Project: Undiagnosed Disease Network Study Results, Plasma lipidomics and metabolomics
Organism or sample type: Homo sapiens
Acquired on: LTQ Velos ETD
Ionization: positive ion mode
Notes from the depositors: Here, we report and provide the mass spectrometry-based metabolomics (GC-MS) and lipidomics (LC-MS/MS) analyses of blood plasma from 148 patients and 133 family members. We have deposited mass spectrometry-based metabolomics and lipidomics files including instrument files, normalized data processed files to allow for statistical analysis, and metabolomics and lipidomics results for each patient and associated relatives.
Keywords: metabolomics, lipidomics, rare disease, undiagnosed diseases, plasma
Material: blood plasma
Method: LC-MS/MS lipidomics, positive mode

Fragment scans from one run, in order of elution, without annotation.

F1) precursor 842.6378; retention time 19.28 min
783.630 (1000)
784.720 (569)
659.606 (117)

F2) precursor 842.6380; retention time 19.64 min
184.074 (1000)
783.522 (157)
659.531 (139)
146.982 (91)
637.552 (42)
125.000 (41)
658.515 (37)

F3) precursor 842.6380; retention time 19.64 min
783.648 (1000)
784.768 (501)
782.641 (157)
184.020 (102)
659.747 (31)

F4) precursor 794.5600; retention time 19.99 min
184.074 (1000)
146.982 (148)
611.503 (121)
589.521 (65)
125.000 (45)
185.077 (34)
612.506 (33)

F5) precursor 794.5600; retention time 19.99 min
735.538 (1000)
184.069 (377)
611.550 (156)
734.878 (69)

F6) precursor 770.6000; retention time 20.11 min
184.020 (1000)
185.039 (207)
186.077 (39)

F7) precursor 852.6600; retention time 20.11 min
793.620 (1000)
794.684 (938)
735.764 (602)
834.740 (450)
792.805 (431)
283.288 (258)
490.502 (255)
734.841 (191)
817.771 (182)
833.969 (152)
835.738 (125)
478.463 (122)
669.605 (109)
816.702 (104)
822.946 (98)
579.635 (97)
818.804 (96)
762.892 (90)
808.674 (90)
255.176 (85)
464.470 (85)
832.418 (73)

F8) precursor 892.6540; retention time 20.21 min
834.769 (1000)
833.542 (124)
490.510 (62)

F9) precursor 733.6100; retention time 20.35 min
184.074 (1000)
185.077 (259)
186.078 (104)

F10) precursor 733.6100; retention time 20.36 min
184.029 (1000)
185.056 (342)
715.759 (188)
186.049 (121)

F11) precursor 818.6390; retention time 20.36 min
760.679 (1000)
759.563 (203)
184.050 (176)
676.221 (50)
690.620 (44)
689.760 (43)
801.623 (37)
677.849 (30)
478.359 (30)

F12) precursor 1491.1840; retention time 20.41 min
943.715 (1000)
760.668 (703)
731.700 (499)
774.662 (80)

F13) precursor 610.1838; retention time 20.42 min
355.071 (1000)
285.010 (412)
221.085 (375)
281.052 (246)
149.045 (226)
400.986 (211)
299.063 (209)
267.000 (146)
239.096 (138)
415.038 (101)
418.996 (76)
344.978 (65)
147.066 (49)
326.967 (43)
167.056 (35)
225.043 (31)

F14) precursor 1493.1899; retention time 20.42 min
944.735 (1000)
945.692 (653)
761.651 (629)
732.633 (521)
943.726 (510)
760.636 (453)
762.615 (352)
731.604 (333)
733.677 (260)
775.774 (79)
774.669 (73)
776.769 (33)

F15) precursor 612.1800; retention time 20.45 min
357.069 (1000)
355.071 (701)
356.071 (510)
221.085 (358)
285.010 (231)
149.045 (228)
281.052 (181)
402.984 (172)
287.007 (152)
299.062 (152)
417.036 (137)
239.095 (135)
283.049 (128)
223.081 (126)
301.059 (120)
286.010 (118)
222.085 (108)
282.052 (91)
401.986 (78)
267.000 (76)
420.993 (71)
300.063 (70)

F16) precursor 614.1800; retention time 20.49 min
357.069 (1000)
358.069 (525)
359.067 (509)
356.072 (342)
287.007 (223)
355.071 (217)
221.085 (216)
149.045 (204)
223.081 (203)
283.049 (166)
301.059 (131)
222.085 (127)
402.984 (118)
285.010 (110)
404.980 (107)
403.985 (97)
417.036 (95)
151.042 (93)
241.092 (85)
419.034 (84)
286.010 (82)
239.095 (80)

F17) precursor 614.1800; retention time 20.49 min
357.118 (1000)
359.081 (608)
358.112 (516)
356.142 (282)
355.118 (190)
581.163 (135)
597.190 (98)
373.119 (63)
283.059 (43)
223.150 (40)
221.079 (32)
375.163 (32)

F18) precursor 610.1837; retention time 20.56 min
355.071 (1000)
221.085 (290)
285.010 (230)
281.052 (190)
400.986 (148)
299.062 (144)
149.045 (144)
239.095 (111)
415.038 (104)
267.000 (94)
418.996 (52)
344.977 (41)
147.066 (34)

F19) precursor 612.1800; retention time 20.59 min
357.069 (1000)
355.071 (691)
356.071 (437)
221.085 (392)
149.045 (317)
285.010 (229)
402.983 (227)
287.007 (199)
281.051 (186)
299.062 (151)
223.082 (149)
283.049 (145)
301.060 (141)
239.095 (135)
286.011 (130)
266.999 (121)
417.036 (112)
222.085 (106)
268.997 (97)
282.052 (93)
300.063 (69)
400.986 (64)

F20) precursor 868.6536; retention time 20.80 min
810.721 (1000)
809.702 (117)
808.657 (73)
502.438 (42)

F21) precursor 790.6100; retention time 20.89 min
184.074 (1000)
185.077 (398)
186.078 (393)
187.081 (71)
125.000 (35)

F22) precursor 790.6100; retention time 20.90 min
184.059 (1000)
185.061 (390)
186.054 (337)
187.073 (50)

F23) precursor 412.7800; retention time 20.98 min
319.244 (1000)
320.235 (106)

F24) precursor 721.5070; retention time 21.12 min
184.095 (1000)
591.440 (302)
185.083 (255)
661.574 (193)
703.490 (193)
255.153 (192)
575.369 (173)
186.206 (163)
704.799 (153)
597.533 (139)
690.679 (139)
507.268 (136)
663.560 (136)
283.350 (117)
475.366 (102)
694.713 (81)
580.770 (80)
198.028 (68)
551.242 (67)
665.384 (62)
436.398 (62)
422.268 (57)

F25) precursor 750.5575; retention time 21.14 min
184.074 (1000)
185.077 (274)
146.982 (106)
186.078 (100)
626.519 (53)
387.289 (50)

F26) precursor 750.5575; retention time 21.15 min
184.057 (1000)
625.564 (706)
626.566 (549)
185.083 (189)
364.281 (163)
663.480 (117)
390.283 (90)
387.269 (77)
732.626 (59)
651.601 (54)
392.400 (52)
707.688 (51)
186.034 (43)
706.533 (39)
609.670 (35)

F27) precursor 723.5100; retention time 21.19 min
664.528 (1000)
625.635 (879)
663.513 (515)
705.546 (284)
599.591 (254)
665.375 (191)
706.668 (182)
184.181 (137)
598.612 (92)
186.124 (84)
593.537 (77)
603.788 (67)
563.384 (55)
635.509 (48)
608.350 (46)
704.860 (45)
582.973 (43)
501.383 (41)
649.483 (38)
680.897 (38)
567.429 (37)
397.363 (36)

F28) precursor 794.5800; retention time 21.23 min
184.074 (1000)
653.552 (664)
264.269 (135)
610.555 (70)
734.548 (64)
735.551 (51)
611.560 (47)
132.139 (45)
367.322 (30)

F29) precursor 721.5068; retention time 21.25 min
184.074 (1000)
185.077 (246)
186.078 (138)
125.000 (34)

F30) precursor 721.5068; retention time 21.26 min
184.081 (1000)
185.131 (223)
186.115 (102)
661.506 (76)
283.292 (51)
703.409 (42)
479.271 (42)
694.676 (32)
480.396 (31)
391.465 (30)

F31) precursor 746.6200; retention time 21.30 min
605.620 (1000)
184.095 (914)
604.649 (140)
185.060 (131)
728.760 (104)
603.640 (91)

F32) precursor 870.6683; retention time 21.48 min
184.074 (1000)
308.005 (171)
490.363 (73)
730.926 (66)
528.347 (64)
655.679 (58)
665.590 (56)
100.900 (48)
514.066 (48)
460.393 (45)
328.805 (44)
272.696 (42)
242.922 (40)
93.931 (34)
97.022 (30)

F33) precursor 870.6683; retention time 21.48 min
812.694 (1000)
811.685 (170)
490.482 (116)
810.594 (46)
563.763 (46)
491.457 (43)
852.634 (36)
687.686 (31)

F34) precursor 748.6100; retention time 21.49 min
184.072 (1000)
185.032 (213)

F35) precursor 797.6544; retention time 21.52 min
184.051 (1000)
779.707 (177)
738.620 (94)
737.582 (42)
185.052 (40)

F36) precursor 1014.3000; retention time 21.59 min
965.336 (1000)
429.217 (351)
503.269 (308)
355.093 (264)
505.206 (252)
979.217 (237)
964.327 (232)
430.186 (185)
504.263 (162)
447.219 (128)
371.859 (121)
431.206 (113)
356.170 (109)
281.089 (97)
963.055 (85)
996.704 (75)
949.364 (72)
341.111 (69)
726.177 (68)
283.020 (57)
482.154 (56)
977.809 (52)

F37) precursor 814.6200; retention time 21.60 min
184.062 (1000)
185.045 (187)
771.591 (177)

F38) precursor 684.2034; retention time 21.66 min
341.019 (1000)
359.029 (898)
355.071 (733)
221.085 (479)
429.090 (446)
225.044 (322)
149.045 (312)
285.010 (210)
281.052 (185)
239.095 (181)
400.986 (172)
299.062 (154)
267.000 (82)
475.004 (78)
223.064 (73)
207.033 (73)
147.066 (67)
418.996 (62)
167.056 (48)
415.038 (42)
295.104 (36)

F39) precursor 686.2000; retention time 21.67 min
341.019 (1000)
343.017 (961)
359.029 (942)
361.027 (874)
221.085 (763)
357.069 (708)
355.071 (672)
149.045 (612)
360.030 (566)
431.088 (559)
342.019 (555)
225.044 (506)
356.072 (427)
429.090 (323)
285.010 (284)
430.091 (281)
239.095 (237)
281.052 (237)
222.085 (224)
402.983 (210)
223.080 (201)
299.062 (196)

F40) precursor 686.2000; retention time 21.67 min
431.082 (1000)
429.164 (525)
430.143 (473)
357.062 (151)
355.116 (128)
356.091 (96)
343.020 (88)
341.025 (80)
342.021 (53)
447.100 (31)

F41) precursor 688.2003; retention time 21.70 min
343.016 (1000)
361.027 (935)
357.069 (623)
149.045 (423)
362.028 (420)
221.085 (409)
344.016 (405)
431.088 (378)
363.025 (342)
342.019 (338)
341.018 (331)
345.014 (320)
359.033 (319)
360.029 (299)
225.044 (294)
433.085 (292)
223.081 (290)
432.088 (269)
358.069 (246)
356.071 (236)
355.070 (219)
151.042 (219)

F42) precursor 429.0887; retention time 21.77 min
341.024 (1000)
358.993 (186)

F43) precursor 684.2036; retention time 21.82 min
341.019 (1000)
359.029 (934)
355.071 (752)
221.085 (482)
429.090 (423)
149.045 (325)
225.044 (317)
285.010 (220)
281.052 (189)
400.986 (180)
299.062 (166)
239.095 (164)
475.004 (85)
223.064 (83)
267.000 (82)
207.033 (80)
147.066 (63)
418.996 (61)
167.056 (55)
295.103 (35)

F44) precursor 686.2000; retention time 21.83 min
343.016 (1000)
341.018 (989)
361.027 (973)
359.029 (852)
221.085 (743)
355.071 (686)
357.068 (686)
431.088 (603)
149.045 (578)
225.044 (532)
360.030 (528)
342.018 (508)
356.071 (363)
429.088 (270)
223.080 (262)
239.095 (248)
285.010 (245)
402.984 (244)
281.051 (220)
222.085 (213)
430.090 (210)
299.061 (197)

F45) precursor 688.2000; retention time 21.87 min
361.027 (1000)
343.016 (943)
357.069 (929)
149.045 (570)
221.085 (474)
344.018 (459)
363.024 (454)
341.017 (416)
223.082 (407)
342.019 (404)
360.029 (399)
345.016 (381)
433.086 (370)
359.042 (358)
431.086 (356)
358.069 (342)
362.029 (336)
225.045 (336)
222.086 (318)
151.043 (240)
355.071 (236)
432.086 (215)

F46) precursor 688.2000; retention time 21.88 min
433.102 (1000)
431.092 (983)
432.113 (587)
430.172 (258)
357.014 (213)
343.142 (201)
671.547 (197)
429.114 (172)
359.087 (141)
670.762 (114)
358.068 (80)
356.087 (80)
344.046 (76)
345.135 (72)
355.067 (66)
679.265 (54)
221.257 (49)
669.855 (41)
341.075 (41)
655.235 (38)
361.120 (37)
628.632 (36)

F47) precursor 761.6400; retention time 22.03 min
184.090 (1000)
185.057 (262)
743.718 (166)
186.080 (87)
742.740 (55)

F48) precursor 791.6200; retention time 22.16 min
184.074 (1000)
185.077 (291)
186.078 (169)
125.000 (37)

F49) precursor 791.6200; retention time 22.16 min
184.069 (1000)
185.047 (277)
186.044 (126)
762.037 (77)
666.620 (50)

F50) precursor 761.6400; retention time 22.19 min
184.089 (1000)
185.076 (241)
743.787 (177)
186.068 (89)
742.893 (47)

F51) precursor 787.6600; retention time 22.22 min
184.038 (1000)
769.729 (271)
185.061 (220)
186.069 (76)
768.873 (40)

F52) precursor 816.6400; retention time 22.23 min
184.077 (1000)
185.070 (231)
186.050 (84)
807.702 (41)

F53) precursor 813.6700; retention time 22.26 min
184.063 (1000)
185.068 (217)
794.732 (169)
795.746 (126)
186.126 (45)

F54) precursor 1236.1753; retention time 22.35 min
1188.178 (1000)
1220.170 (532)
1130.264 (479)
1202.288 (468)
1204.271 (321)
1100.185 (271)
831.055 (216)
1114.292 (200)
831.999 (163)
1129.595 (160)
1218.995 (124)
1187.036 (68)
1201.339 (65)
1113.454 (61)
1026.281 (58)
1203.150 (56)
1221.038 (51)
1207.436 (42)
785.820 (41)
923.990 (40)
923.282 (39)
814.866 (36)

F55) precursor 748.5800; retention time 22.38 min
624.570 (1000)
607.559 (167)
748.571 (159)
146.982 (150)
184.074 (90)
584.573 (35)
281.052 (30)

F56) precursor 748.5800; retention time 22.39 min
607.631 (1000)
606.698 (192)
624.647 (169)
605.659 (87)

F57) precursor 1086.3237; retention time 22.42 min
1037.367 (1000)
355.077 (615)
503.051 (539)
429.041 (446)
1036.617 (327)
1051.370 (296)
577.195 (221)
445.085 (141)
281.060 (137)
1070.229 (129)
371.133 (115)
341.093 (88)
1035.549 (85)
1067.875 (61)
982.155 (60)
267.061 (58)
1068.908 (54)
1026.658 (46)
1020.748 (44)
836.678 (42)
593.236 (38)
299.073 (38)

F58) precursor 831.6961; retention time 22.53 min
184.085 (1000)
813.775 (94)

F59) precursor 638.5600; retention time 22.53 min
283.264 (1000)
311.295 (976)
620.599 (441)
338.277 (263)
340.293 (254)
603.526 (243)
337.274 (150)
341.296 (135)
339.286 (121)
282.280 (78)
584.092 (75)
490.051 (67)
369.740 (62)
636.531 (61)
245.135 (60)
94.914 (57)
533.285 (54)

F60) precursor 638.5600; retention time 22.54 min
621.619 (1000)
603.606 (916)
339.303 (162)
338.292 (139)
620.683 (137)
340.299 (135)
341.314 (104)
337.360 (69)
283.287 (59)
311.342 (54)
602.753 (43)

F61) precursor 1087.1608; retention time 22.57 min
1071.136 (1000)
1055.249 (601)
1054.510 (109)
967.180 (59)
1069.719 (55)

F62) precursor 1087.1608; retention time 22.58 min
1070.243 (1000)
1054.161 (765)
1069.602 (300)
1053.341 (132)
966.149 (91)
1068.628 (32)

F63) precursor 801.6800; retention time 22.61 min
184.090 (1000)
782.740 (200)
185.045 (164)
783.759 (68)
